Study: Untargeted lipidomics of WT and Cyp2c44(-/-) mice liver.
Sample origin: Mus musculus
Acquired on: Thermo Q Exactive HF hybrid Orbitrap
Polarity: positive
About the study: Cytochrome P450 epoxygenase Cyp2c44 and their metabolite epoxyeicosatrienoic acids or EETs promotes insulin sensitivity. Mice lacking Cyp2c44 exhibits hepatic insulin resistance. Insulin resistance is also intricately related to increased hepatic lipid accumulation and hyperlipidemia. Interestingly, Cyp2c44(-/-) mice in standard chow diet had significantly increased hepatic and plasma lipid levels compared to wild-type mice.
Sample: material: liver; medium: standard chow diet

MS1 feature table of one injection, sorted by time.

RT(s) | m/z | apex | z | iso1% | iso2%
519 | 806.6085 | 1.5e6 | - | - | -
519 | 629.5506 | 1.3e6 | - | - | -
519 | 644.5252 | 1.2e6 | - | - | -
519 | 1490.1024 | 1.2e6 | - | - | -
519 | 1538.1050 | 1.2e6 | - | - | -
519 | 750.5444 | 8.6e6 | 1 | 49 | 13
519 | 1582.1757 | 5.7e6 | 1 | 111 | -
519 | 918.6079 | 2.7e6 | - | - | -
519 | 780.5545 | 1.5e6 | - | - | -
520 | 202.6522 | 8.4e6 | 2 | 14 | -
520 | 754.5391 | 6.2e6 | 1 | 38 | 11
520 | 202.8968 | 5.3e6 | - | - | -
520 | 202.9029 | 4.2e6 | - | - | -
520 | 1560.1321 | 2.6e6 | - | - | -
520 | 1564.1264 | 1.8e6 | 1 | 117 | 65
521 | 724.5287 | 8.8e6 | 1 | 39 | -
521 | 1535.1183 | 3.7e6 | 1 | 71 | 20
521 | 818.5682 | 2.3e6 | 1 | 59 | -
521 | 300.9859 | 1.1e6 | - | - | -
522 | 1544.1589 | 9.7e6 | 1 | 104 | -
522 | 1596.1896 | 4.5e6 | 1 | 85 | -
522 | 582.5090 | 3.1e6 | 1 | 39 | -
522 | 723.5124 | 2.3e6 | - | - | -
522 | 1486.1096 | 9.1e5 | - | - | -
523 | 818.6066 | 1.2e6 | - | - | -
524 | 1584.0939 | 5.5e6 | 1 | 109 | 60
524 | 1449.0442 | 2.6e6 | 1 | 99 | 48
524 | 1378.0891 | 9.5e5 | - | - | -
525 | 1403.1044 | 1.5e6 | - | - | -
525 | 730.5392 | 1.4e6 | - | - | -
525 | 1405.1095 | 1.0e6 | - | - | -
527 | 820.6213 | 6.3e6 | 1 | 52 | -
527 | 1560.0908 | 3.4e6 | 1 | 84 | 89
527 | 1529.1299 | 3.2e6 | - | - | -
527 | 1453.1207 | 2.5e6 | 1 | 91 | -
528 | 1598.2052 | 5.3e6 | 1 | 46 | -
528 | 795.5695 | 4.8e6 | - | - | -
528 | 520.5077 | 2.9e6 | 1 | 38 | -
528 | 783.6401 | 2.8e6 | 1 | 58 | -
528 | 734.6146 | 2.1e6 | - | - | -
528 | 257.2261 | 1.4e6 | - | - | -
528 | 1428.1078 | 1.4e6 | - | - | -
528 | 1561.1974 | 1.2e6 | - | - | -
528 | 564.5353 | 1.2e6 | - | - | -
528 | 1504.1245 | 8.8e5 | - | - | -
528 | 757.6232 | 7.8e6 | 1 | 42 | -
528 | 809.6539 | 4.2e6 | 1 | 53 | 13
528 | 850.6308 | 2.1e6 | 1 | 58 | -
528 | 203.4009 | 1.8e6 | - | - | -
528 | 1499.1538 | 1.6e6 | - | - | -
528 | 710.5735 | 1.3e6 | 1 | 70 | -
528 | 627.5350 | 8.7e5 | - | - | -
529 | 1486.0816 | 6.2e6 | 1 | 81 | -
529 | 794.6073 | 5.7e6 | 1 | 51 | -
529 | 203.1501 | 3.8e6 | 2 | 14 | -
529 | 888.6472 | 2.9e6 | 1 | 54 | -
529 | 203.1562 | 2.8e6 | - | - | -
529 | 813.5485 | 1.5e6 | - | - | -
529 | 1592.1582 | 1.5e6 | 1 | 93 | 57
529 | 203.4071 | 1.4e6 | - | - | -
529 | 591.5177 | 1.2e6 | - | - | -
530 | 1557.1577 | 5.4e6 | - | - | -
530 | 1542.1392 | 3.1e6 | 1 | 80 | -
530 | 790.5613 | 2.9e6 | 1 | 46 | -
530 | 1530.1383 | 2.5e6 | 1 | 96 | -
530 | 1586.2028 | 1.7e6 | 1 | 92 | -
530 | 692.5224 | 1.1e6 | - | - | -
531 | 806.5699 | 6.6e6 | 1 | 52 | -
531 | 822.6378 | 5.5e6 | 1 | 52 | -
531 | 1462.0802 | 3.7e6 | 1 | 92 | -
531 | 1518.1421 | 2.8e6 | 1 | 98 | -
531 | 1568.1577 | 2.2e6 | 1 | 109 | 71
531 | 1492.1298 | 1.8e6 | - | - | -
531 | 1520.1075 | 1.6e6 | 1 | 95 | -
531 | 1550.1128 | 1.1e6 | 1 | 80 | -
532 | 804.6277 | 5.8e6 | 1 | 43 | -
532 | 1544.1613 | 4.8e6 | - | - | -
532 | 1204.7771 | 1.4e6 | 1 | 97 | -
532 | 200.1560 | 1.1e6 | - | - | -
532 | 829.6794 | 1.0e6 | - | - | -
532 | 803.6648 | 9.0e5 | - | - | -
533 | 797.6566 | 7.3e6 | 1 | 33 | -
533 | 766.6122 | 5.2e6 | 1 | 55 | -
533 | 622.6505 | 5.0e6 | 1 | 48 | -
533 | 694.5620 | 4.2e6 | 1 | 45 | 17
533 | 1526.1110 | 2.2e6 | 1 | 84 | -
533 | 200.1501 | 1.5e6 | - | - | -
533 | 669.5460 | 1.0e6 | - | - | -
533 | 526.5182 | 9.2e6 | 1 | 38 | -
533 | 569.4927 | 8.3e6 | 1 | 38 | 9
533 | 540.5341 | 5.7e6 | 1 | 44 | -
533 | 1522.1123 | 4.5e6 | 1 | 82 | 41
533 | 617.5148 | 3.4e6 | 1 | 47 | -
533 | 1496.1000 | 3.4e6 | 1 | 101 | 42
533 | 590.5140 | 2.8e6 | - | - | -
533 | 643.5294 | 2.7e6 | 1 | 40 | -
533 | 551.4810 | 2.5e6 | - | - | -
533 | 832.6641 | 2.4e6 | 1 | 64 | -
533 | 806.6510 | 2.4e6 | 1 | 50 | -
533 | 808.5832 | 2.4e6 | 1 | 39 | -
